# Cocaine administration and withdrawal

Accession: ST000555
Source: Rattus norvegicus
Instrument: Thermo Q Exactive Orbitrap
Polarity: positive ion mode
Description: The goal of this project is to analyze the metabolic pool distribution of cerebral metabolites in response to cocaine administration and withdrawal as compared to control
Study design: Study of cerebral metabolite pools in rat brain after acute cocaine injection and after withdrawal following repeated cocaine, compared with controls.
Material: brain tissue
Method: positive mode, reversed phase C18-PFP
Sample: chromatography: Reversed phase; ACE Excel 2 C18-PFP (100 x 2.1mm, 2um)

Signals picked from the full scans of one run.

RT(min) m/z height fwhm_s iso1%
6.23 254.2 3.5e4 12 -
6.23 658.2 9.5e4 4 -
6.23 314.6 6.1e4 3 -
6.23 254.7 5.1e4 8 -
6.23 699.7 3.5e4 3 -
6.24 155.1 8.3e4 14 -
6.24 700.3 7.6e4 3 46
6.25 282.0 4.6e4 9 -
6.27 274.9 3.3e4 3 -
6.28 116.2 1.1e5 9 -
6.28 172.2 7.2e4 5 -
6.28 206.1 6.7e4 6 -
6.28 174.2 5.5e4 4 -
6.28 524.2 4.7e4 2 -
6.28 200.1 4.5e4 9 -
6.28 211.0 4.0e4 29 -
6.28 949.3 3.7e4 2 44
6.28 286.8 3.7e4 6 -
6.28 288.9 3.3e4 6 -
6.28 200.9 5.9e4 8 -
6.28 220.1 5.3e4 8 -
6.28 216.2 4.8e4 9 -
6.28 253.1 3.6e4 12 -
6.28 303.9 3.2e4 5 -
6.29 221.2 4.8e4 10 -
6.29 202.0 4.4e4 18 -
6.29 218.1 3.4e4 21 -
6.30 164.1 9.8e4 22 -
6.30 212.1 5.2e4 11 -
6.31 295.0 5.3e4 4 -
6.32 222.2 4.1e4 17 -
6.32 165.0 9.3e4 20 -
6.32 194.0 7.9e4 16 -
6.34 96.1 1.3e5 5 -
6.34 188.0 3.8e4 9 -
6.35 212.8 7.8e4 3 -
6.38 95.7 4.8e4 9 -
6.40 193.2 3.7e4 17 -
6.53 96.2 4.7e4 3 -
6.56 209.8 1.0e5 34 -
